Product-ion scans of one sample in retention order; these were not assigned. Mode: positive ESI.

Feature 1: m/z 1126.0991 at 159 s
(147.113,12)
(188.068,60)
(189.073,11)
(204.990,12)
(205.094,100)
(206.098,14)
(467.262,10)
(484.180,10)
(526.344,13)
(620.377,11)
(771.553,15)
(833.540,11)
(922.009,13)
(923.024,14)

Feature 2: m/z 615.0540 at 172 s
(155.077,24)
(187.105,100)
(189.092,22)
(211.105,25)
(244.134,19)
(268.127,47)
(286.136,17)
(357.172,69)
(385.195,17)
(395.205,18)
(454.229,48)
(456.212,22)
(459.698,19)
(538.766,20)

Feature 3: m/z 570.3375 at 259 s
(104.104,40)
(124.998,19)
(130.090,16)
(137.076,14)
(145.057,14)
(184.071,100)
(186.128,18)
(203.124,16)
(256.194,16)
(312.990,15)
(324.980,15)
(341.215,15)
(534.323,19)
(552.329,15)

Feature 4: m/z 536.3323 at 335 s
(98.980,12)
(104.101,21)
(126.121,12)
(131.082,11)
(141.010,13)
(184.071,100)
(185.071,27)
(185.989,10)
(216.124,11)
(258.110,15)
(351.239,11)
(394.869,12)
(409.157,28)
(518.332,11)

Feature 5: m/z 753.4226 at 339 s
(86.093,11)
(283.137,10)
(365.215,11)
(365.243,12)
(367.239,36)
(367.269,10)
(367.301,10)
(369.243,13)
(371.217,10)
(389.194,12)
(409.159,100)
(410.168,32)
(426.036,10)
(565.824,10)

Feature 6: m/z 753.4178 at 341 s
(105.054,12)
(148.065,14)
(277.148,13)
(315.178,12)
(367.240,29)
(367.288,12)
(379.149,11)
(400.940,11)
(409.161,100)
(410.167,33)
(411.163,13)
(603.075,12)
(609.080,11)
(636.754,15)

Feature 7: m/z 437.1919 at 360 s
(110.045,12)
(116.101,14)
(120.088,16)
(125.089,15)
(144.026,15)
(201.965,14)
(214.910,14)
(237.100,12)
(299.958,18)
(326.221,15)
(326.782,15)
(345.023,13)
(400.244,14)
(437.193,100)

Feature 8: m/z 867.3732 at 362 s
(437.194,7)
(453.167,100)
(454.172,23)
(455.168,11)

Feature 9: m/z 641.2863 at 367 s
(119.082,22)
(161.090,11)
(166.036,14)
(175.041,12)
(233.072,33)
(300.110,100)
(367.146,70)
(367.652,34)
(367.796,9)
(369.148,9)
(434.183,31)
(434.686,22)
(435.178,15)
(453.158,14)

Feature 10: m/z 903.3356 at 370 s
(135.075,15)
(340.275,13)
(437.186,16)
(438.191,14)
(471.161,20)
(487.158,43)
(489.134,100)
(490.147,24)
(490.282,17)
(491.134,38)
(491.256,12)
(492.116,12)
(623.528,13)
(867.370,15)

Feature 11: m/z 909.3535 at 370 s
(229.147,9)
(354.169,9)
(410.369,8)
(421.959,8)
(437.191,100)
(438.193,28)
(491.133,28)
(493.120,9)
(495.146,20)
(496.236,8)
(499.158,13)
(590.259,8)
(629.684,8)
(752.161,8)

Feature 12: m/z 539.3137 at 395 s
(68.046,13)
(86.093,15)
(104.104,53)
(105.106,13)
(146.978,19)
(147.012,16)
(178.043,14)
(227.142,13)
(241.062,13)
(393.141,15)
(411.183,13)
(483.247,100)
(484.254,18)
(514.260,13)

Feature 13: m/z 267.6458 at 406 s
(98.980,54)
(103.129,100)
(104.099,70)
(112.986,81)
(131.001,55)
(135.920,53)
(136.929,81)
(139.026,53)
(163.011,52)
(172.838,50)
(175.066,48)
(184.067,71)
(210.961,52)
(211.133,50)

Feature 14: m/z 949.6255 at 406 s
(104.105,8)
(184.068,9)
(238.753,6)
(418.110,5)
(459.254,8)
(461.244,5)
(478.330,7)
(496.340,100)
(497.343,32)
(498.443,5)
(518.322,21)
(519.324,8)
(762.964,6)
(835.661,5)

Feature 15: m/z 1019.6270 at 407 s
(104.102,8)
(105.107,9)
(184.070,24)
(459.249,11)
(493.255,8)
(496.338,100)
(496.415,9)
(497.347,41)
(518.319,29)
(519.320,17)
(522.351,19)
(523.362,12)
(544.336,15)
(1017.692,15)

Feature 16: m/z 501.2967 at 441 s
(120.961,7)
(123.100,4)
(195.003,11)
(233.173,5)
(341.304,11)
(347.241,4)
(363.283,5)
(443.250,13)
(457.043,5)
(461.264,100)
(462.263,16)
(477.232,5)
(486.295,5)
(499.377,6)

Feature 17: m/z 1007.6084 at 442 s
(104.104,8)
(184.069,10)
(304.148,6)
(343.325,5)
(504.310,17)
(518.134,6)
(524.369,100)
(525.372,54)
(526.290,44)
(526.374,15)
(527.291,9)
(546.352,8)
(546.387,6)
(547.354,12)

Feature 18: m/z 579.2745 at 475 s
(108.024,13)
(120.081,12)
(215.054,16)
(264.258,12)
(281.210,13)
(313.208,11)
(388.315,12)
(391.250,14)
(395.348,15)
(399.186,11)
(485.303,11)
(501.367,11)
(576.410,26)
(579.277,100)

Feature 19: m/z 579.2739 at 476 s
(106.021,8)
(107.961,8)
(119.087,13)
(135.001,7)
(179.137,8)
(184.067,9)
(242.220,7)
(295.133,7)
(377.269,7)
(395.348,11)
(395.386,13)
(410.341,8)
(415.151,8)
(579.276,100)

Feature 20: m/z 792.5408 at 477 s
(109.095,9)
(184.070,100)
(185.074,10)
(352.249,8)
(439.265,6)
(493.386,18)
(533.415,7)
(605.552,20)
(606.559,8)
(633.495,6)
(634.513,6)
(775.544,7)
(788.622,8)
(789.614,6)

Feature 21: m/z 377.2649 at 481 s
(89.062,32)
(125.056,36)
(128.059,32)
(129.085,38)
(143.083,30)
(144.086,30)
(182.081,100)
(195.091,51)
(195.121,35)
(215.085,33)
(237.130,33)
(317.118,44)
(345.162,31)
(360.237,32)

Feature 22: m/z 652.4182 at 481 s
(96.082,7)
(97.098,7)
(99.114,8)
(107.045,7)
(137.125,7)
(137.943,7)
(184.069,27)
(189.111,10)
(245.131,8)
(323.158,7)
(511.399,100)
(512.402,47)
(513.384,8)
(539.168,8)

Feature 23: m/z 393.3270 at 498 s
(95.083,19)
(97.122,19)
(124.996,15)
(137.055,17)
(140.067,14)
(149.016,15)
(150.030,15)
(175.116,16)
(184.070,33)
(247.074,16)
(264.267,17)
(281.080,17)
(305.207,14)
(393.324,100)

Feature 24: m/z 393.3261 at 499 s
(95.083,15)
(98.984,10)
(124.999,12)
(125.828,10)
(136.089,12)
(140.065,18)
(149.015,13)
(179.130,14)
(184.069,55)
(202.946,11)
(264.268,27)
(265.270,12)
(391.350,15)
(393.323,100)

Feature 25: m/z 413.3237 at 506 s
(86.092,10)
(90.047,13)
(98.092,11)
(105.068,11)
(138.039,10)
(149.128,10)
(166.063,11)
(184.072,18)
(219.109,10)
(283.046,11)
(298.276,17)
(299.277,17)
(327.069,10)
(413.322,100)

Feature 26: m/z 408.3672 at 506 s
(89.056,39)
(97.100,19)
(124.994,22)
(149.128,16)
(151.094,15)
(175.066,15)
(184.070,100)
(185.077,14)
(189.156,16)
(195.120,30)
(264.266,26)
(264.298,15)
(298.276,22)
(381.171,14)

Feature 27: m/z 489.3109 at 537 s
(80.045,8)
(114.102,9)
(130.028,8)
(165.134,8)
(199.053,7)
(200.055,8)
(203.115,9)
(210.183,12)
(234.148,9)
(302.172,7)
(339.285,7)
(344.291,8)
(359.874,7)
(489.313,100)

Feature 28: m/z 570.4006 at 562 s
(109.100,12)
(135.073,12)
(147.077,14)
(177.056,13)
(187.073,11)
(205.082,26)
(207.151,12)
(223.088,17)
(224.098,11)
(233.081,20)
(251.090,100)
(264.262,16)
(269.098,19)
(331.242,13)

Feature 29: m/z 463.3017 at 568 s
(102.085,13)
(141.057,14)
(181.050,14)
(225.228,14)
(283.261,12)
(296.145,14)
(335.306,12)
(347.341,15)
(351.171,59)
(352.176,13)
(353.197,14)
(407.302,16)
(407.342,13)
(463.300,100)

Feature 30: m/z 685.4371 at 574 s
(117.068,12)
(123.091,13)
(225.088,13)
(265.284,15)
(269.173,19)
(270.173,16)
(277.219,19)
(371.167,13)
(438.497,12)
(496.259,16)
(533.406,26)
(542.483,12)
(665.481,16)
(685.437,100)

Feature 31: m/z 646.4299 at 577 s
(223.094,16)
(234.145,25)
(274.142,20)
(275.144,19)
(278.138,16)
(280.154,24)
(320.144,19)
(321.145,17)
(474.277,18)
(534.307,21)
(584.388,36)
(586.407,31)
(644.415,100)
(646.430,57)

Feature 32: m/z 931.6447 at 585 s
(184.067,12)
(203.124,9)
(249.774,8)
(305.978,10)
(394.185,9)
(474.354,11)
(475.354,10)
(477.316,100)
(477.376,9)
(478.323,35)
(521.877,9)
(575.267,9)
(639.418,8)
(929.734,9)

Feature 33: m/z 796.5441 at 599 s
(146.977,42)
(147.132,19)
(184.071,100)
(280.144,19)
(613.481,37)
(652.533,21)
(653.550,31)
(667.477,28)
(725.558,18)
(726.562,27)
(737.473,23)
(738.483,38)
(781.601,19)
(796.538,62)

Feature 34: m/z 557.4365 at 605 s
(105.031,9)
(118.062,11)
(176.146,9)
(219.176,11)
(277.227,8)
(278.230,8)
(371.361,10)
(413.337,8)
(436.990,9)
(476.358,9)
(532.439,10)
(554.556,9)
(555.472,9)
(557.435,100)

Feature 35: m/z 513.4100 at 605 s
(120.961,5)
(124.086,6)
(126.957,5)
(130.087,4)
(132.099,4)
(137.130,4)
(140.149,5)
(148.086,4)
(283.267,4)
(312.318,4)
(361.226,4)
(400.247,4)
(445.106,5)
(513.411,100)

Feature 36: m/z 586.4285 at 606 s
(132.099,28)
(151.069,24)
(161.055,22)
(167.068,21)
(181.046,100)
(194.053,22)
(207.060,43)
(209.079,38)
(213.072,70)
(229.070,25)
(235.057,52)
(253.067,61)
(267.119,24)
(383.201,27)

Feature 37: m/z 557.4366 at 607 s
(111.110,10)
(134.088,9)
(157.080,12)
(184.069,11)
(225.040,10)
(255.214,12)
(264.261,12)
(282.281,11)
(457.297,9)
(491.801,11)
(515.386,9)
(554.385,12)
(555.364,11)
(557.441,100)

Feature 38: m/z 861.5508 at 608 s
(415.177,100)
(416.174,40)
(471.240,55)
(472.240,39)
(527.302,100)
(528.302,32)
(563.220,26)
(581.241,46)
(582.237,20)
(620.294,18)
(675.347,25)
(694.370,18)
(731.408,28)
(861.554,20)

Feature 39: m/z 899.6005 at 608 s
(80.942,10)
(160.999,7)
(184.013,8)
(219.170,18)
(219.200,7)
(261.182,8)
(370.186,8)
(446.282,8)
(470.235,7)
(569.209,7)
(591.356,7)
(782.576,8)
(832.572,11)
(899.601,100)

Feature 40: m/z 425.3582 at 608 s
(91.061,8)
(149.014,6)
(155.113,8)
(209.866,6)
(256.044,7)
(256.785,6)
(306.315,6)
(360.173,8)
(382.325,6)
(383.266,8)
(387.309,6)
(397.290,6)
(405.002,8)
(425.361,100)

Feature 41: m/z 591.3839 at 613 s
(167.065,19)
(211.057,17)
(213.073,25)
(310.310,18)
(311.317,15)
(367.189,14)
(419.241,16)
(479.258,52)
(531.366,15)
(532.367,20)
(533.372,16)
(589.396,20)
(589.542,16)
(591.386,100)

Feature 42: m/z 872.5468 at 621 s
(184.071,22)
(200.119,14)
(207.998,15)
(249.919,15)
(302.127,11)
(373.182,12)
(390.188,20)
(391.122,11)
(793.574,16)
(796.992,13)
(806.566,15)
(811.571,13)
(813.545,16)
(872.547,100)

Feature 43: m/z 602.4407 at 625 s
(161.056,6)
(179.068,14)
(197.079,7)
(207.065,27)
(209.077,6)
(225.074,100)
(226.077,9)
(281.139,9)
(337.198,11)
(490.313,15)
(493.276,12)
(545.381,23)
(600.426,8)
(602.440,76)

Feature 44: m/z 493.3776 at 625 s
(253.039,17)
(309.101,20)
(327.338,12)
(365.165,20)
(405.328,100)
(406.329,25)
(407.323,13)
(433.324,86)
(434.319,22)
(451.330,72)
(452.338,28)
(453.336,15)
(454.330,20)
(493.371,14)

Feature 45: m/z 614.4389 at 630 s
(86.092,6)
(205.145,5)
(211.094,11)
(223.061,5)
(277.125,7)
(332.168,5)
(390.189,12)
(390.225,5)
(391.186,7)
(502.314,26)
(503.319,8)
(517.076,6)
(580.366,5)
(614.439,100)

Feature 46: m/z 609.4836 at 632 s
(121.020,9)
(121.058,11)
(174.126,12)
(177.123,12)
(202.122,19)
(203.117,10)
(204.135,61)
(205.137,27)
(251.141,8)
(276.119,100)
(277.120,25)
(350.197,13)
(606.411,9)
(607.419,11)

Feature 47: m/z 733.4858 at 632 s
(99.112,5)
(157.983,5)
(184.071,100)
(185.071,10)
(280.092,5)
(340.818,5)
(561.336,7)
(575.495,5)
(576.488,7)
(589.518,7)
(591.529,5)
(594.492,5)
(673.470,8)
(733.484,28)

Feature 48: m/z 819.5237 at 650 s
(184.071,100)
(277.113,11)
(293.172,11)
(323.112,20)
(324.109,13)
(361.163,13)
(379.180,11)
(380.174,11)
(747.503,12)
(759.485,11)
(759.567,11)
(816.567,31)
(817.567,21)
(819.522,63)

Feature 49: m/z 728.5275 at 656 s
(146.981,23)
(184.068,25)
(207.098,37)
(235.094,31)
(237.066,17)
(279.086,100)
(297.093,64)
(353.160,56)
(354.156,17)
(409.221,22)
(542.482,31)
(543.490,21)
(666.484,16)
(726.552,18)

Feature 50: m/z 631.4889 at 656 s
(95.081,25)
(101.069,24)
(123.075,19)
(195.066,27)
(197.076,41)
(221.039,52)
(239.056,25)
(241.070,100)
(264.260,20)
(297.130,32)
(465.237,24)
(522.305,21)
(578.373,20)
(628.576,18)

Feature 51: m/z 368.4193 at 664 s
(128.140,24)
(149.823,20)
(213.109,20)
(256.261,82)
(312.324,98)
(312.367,31)
(313.200,27)
(313.331,25)
(314.337,31)
(322.160,20)
(324.321,26)
(325.324,20)
(333.142,25)
(368.419,100)

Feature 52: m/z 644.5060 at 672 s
(139.073,22)
(163.071,16)
(181.047,24)
(193.048,17)
(195.065,18)
(207.066,29)
(209.081,22)
(213.073,100)
(231.090,16)
(235.059,17)
(253.068,69)
(254.079,21)
(535.321,53)
(641.515,19)

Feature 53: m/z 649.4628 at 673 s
(195.060,9)
(213.075,31)
(264.265,29)
(265.266,9)
(282.273,15)
(477.321,16)
(535.318,30)
(536.323,9)
(537.341,13)
(589.442,15)
(590.446,11)
(647.446,100)
(647.624,9)
(649.462,98)

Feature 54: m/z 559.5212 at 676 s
(95.082,14)
(211.104,12)
(213.018,9)
(217.902,10)
(226.950,11)
(277.175,10)
(322.355,13)
(357.042,10)
(428.367,9)
(500.995,12)
(504.668,10)
(557.502,19)
(557.574,9)
(559.521,100)

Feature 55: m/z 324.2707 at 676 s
(92.013,7)
(99.011,15)
(101.080,7)
(110.904,6)
(112.020,6)
(113.025,7)
(127.054,6)
(192.877,5)
(201.135,7)
(225.145,5)
(268.210,6)
(273.126,5)
(322.181,5)
(324.272,100)

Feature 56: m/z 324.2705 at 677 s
(68.962,5)
(99.010,12)
(100.021,7)
(112.019,15)
(113.024,7)
(190.021,6)
(199.093,6)
(199.149,7)
(202.089,6)
(237.121,5)
(238.157,5)
(281.147,5)
(322.251,10)
(324.271,100)

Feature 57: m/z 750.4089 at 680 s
(184.068,7)
(205.081,5)
(251.092,15)
(253.070,7)
(269.101,7)
(636.386,4)
(687.486,7)
(688.491,8)
(709.384,100)
(710.387,50)
(711.383,58)
(712.387,12)
(747.502,36)
(748.509,17)

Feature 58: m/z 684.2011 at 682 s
(149.042,57)
(207.032,23)
(221.081,82)
(225.074,33)
(239.096,32)
(299.061,41)
(341.014,52)
(355.070,82)
(356.069,49)
(357.060,36)
(359.026,82)
(360.027,35)
(429.091,100)
(430.088,26)

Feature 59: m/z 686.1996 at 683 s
(147.062,51)
(207.027,23)
(221.082,55)
(225.074,28)
(285.007,23)
(341.013,61)
(342.018,54)
(355.067,85)
(356.068,30)
(357.064,27)
(359.025,61)
(429.089,100)
(430.087,50)
(431.080,23)

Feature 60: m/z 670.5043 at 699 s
(87.040,6)
(104.005,7)
(177.085,13)
(193.125,6)
(205.143,8)
(206.139,6)
(276.126,7)
(299.308,8)
(446.249,7)
(553.349,5)
(558.383,20)
(559.379,24)
(560.364,6)
(670.503,100)

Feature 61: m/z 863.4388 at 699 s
(107.961,15)
(115.068,15)
(120.086,15)
(129.049,17)
(159.103,16)
(226.950,16)
(229.133,20)
(242.171,16)
(242.936,14)
(253.120,16)
(505.297,14)
(843.455,17)
(861.591,19)
(863.434,100)

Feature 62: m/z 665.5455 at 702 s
(147.113,12)
(170.143,10)
(174.124,20)
(193.058,11)
(204.134,57)
(205.138,37)
(248.132,15)
(250.138,16)
(251.149,10)
(264.265,21)
(276.120,100)
(277.125,21)
(294.135,27)
(558.374,17)

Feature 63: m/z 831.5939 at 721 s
(86.089,11)
(133.098,11)
(164.004,13)
(184.069,30)
(193.086,11)
(195.144,11)
(265.200,12)
(267.082,23)
(307.085,11)
(307.270,13)
(642.253,11)
(773.502,14)
(829.540,11)
(831.594,100)

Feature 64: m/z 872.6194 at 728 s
(184.069,24)
(209.983,29)
(233.169,22)
(262.123,33)
(323.110,100)
(324.116,43)
(362.165,52)
(379.205,25)
(386.104,24)
(397.181,31)
(644.585,21)
(808.576,25)
(816.563,27)
(872.619,89)

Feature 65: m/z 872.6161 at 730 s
(125.082,20)
(213.089,20)
(243.937,21)
(287.090,22)
(323.112,100)
(341.118,39)
(379.170,29)
(380.178,25)
(509.308,21)
(804.484,21)
(809.573,30)
(812.513,26)
(815.556,27)
(872.615,88)

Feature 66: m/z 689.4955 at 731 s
(101.069,15)
(176.061,13)
(216.928,15)
(221.049,15)
(221.138,13)
(240.051,13)
(279.044,13)
(384.348,12)
(577.365,28)
(600.420,13)
(632.520,13)
(686.417,16)
(687.519,16)
(689.490,100)

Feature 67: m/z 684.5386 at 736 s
(105.062,19)
(149.056,31)
(183.207,19)
(221.041,76)
(239.051,100)
(240.060,18)
(257.060,18)
(275.169,23)
(296.112,22)
(313.123,21)
(394.979,19)
(482.352,19)
(543.432,19)
(681.620,20)

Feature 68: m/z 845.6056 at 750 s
(115.072,9)
(165.090,11)
(184.073,16)
(216.932,11)
(279.079,13)
(328.255,11)
(525.471,11)
(560.510,10)
(733.516,11)
(780.549,26)
(782.556,10)
(842.651,19)
(843.599,11)
(845.612,100)

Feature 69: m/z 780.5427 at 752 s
(86.100,22)
(146.976,81)
(184.072,42)
(261.072,37)
(279.082,100)
(297.092,64)
(353.155,70)
(597.481,41)
(599.490,33)
(600.495,23)
(721.476,48)
(722.472,40)
(723.475,30)
(780.537,67)

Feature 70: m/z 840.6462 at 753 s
(146.977,13)
(184.066,11)
(235.096,25)
(262.072,11)
(279.082,100)
(279.125,13)
(280.090,21)
(297.090,40)
(297.138,22)
(299.250,13)
(300.186,12)
(391.204,11)
(409.218,19)
(544.865,13)

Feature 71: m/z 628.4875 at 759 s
(97.901,8)
(133.086,8)
(205.098,9)
(216.917,10)
(267.178,8)
(307.078,9)
(333.108,10)
(401.219,8)
(559.510,9)
(560.500,100)
(560.625,8)
(561.504,38)
(562.504,15)
(626.536,11)

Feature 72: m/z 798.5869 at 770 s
(101.064,19)
(118.090,27)
(162.053,18)
(184.069,24)
(196.858,17)
(207.993,17)
(218.915,17)
(226.954,24)
(256.127,16)
(336.217,17)
(591.536,17)
(687.485,22)
(796.495,17)
(798.583,100)

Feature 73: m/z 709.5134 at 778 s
(164.014,15)
(439.203,16)
(495.265,36)
(496.276,22)
(497.257,16)
(551.328,90)
(552.335,43)
(553.329,26)
(607.392,94)
(608.396,51)
(663.453,100)
(664.458,36)
(665.452,19)
(707.521,19)

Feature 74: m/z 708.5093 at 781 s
(184.070,7)
(439.195,14)
(495.264,45)
(496.266,18)
(497.272,7)
(551.327,64)
(552.331,35)
(553.325,8)
(607.388,100)
(608.394,30)
(663.448,61)
(664.455,30)
(665.459,10)
(708.501,9)

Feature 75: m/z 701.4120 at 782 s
(109.098,10)
(124.998,12)
(166.068,11)
(176.064,13)
(184.070,100)
(185.072,23)
(209.081,11)
(225.073,13)
(253.071,30)
(294.935,11)
(591.385,16)
(645.548,11)
(663.454,11)
(699.629,12)

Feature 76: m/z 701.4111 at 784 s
(85.096,13)
(109.098,13)
(113.132,13)
(184.072,100)
(207.062,13)
(253.072,45)
(254.078,12)
(304.146,16)
(320.217,15)
(358.083,14)
(591.396,30)
(592.399,16)
(698.564,22)
(701.416,26)

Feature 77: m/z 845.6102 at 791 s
(182.124,14)
(184.070,100)
(185.073,20)
(207.998,22)
(281.087,16)
(297.092,19)
(298.097,16)
(597.490,18)
(661.613,36)
(662.619,18)
(721.488,14)
(780.553,22)
(788.511,15)
(845.616,30)

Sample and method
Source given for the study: Homo sapiens
Acquired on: maXis
Preparation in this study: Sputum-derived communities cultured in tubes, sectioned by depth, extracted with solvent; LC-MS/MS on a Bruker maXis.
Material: sputum culture section
Study: 3D WinCF Tubes
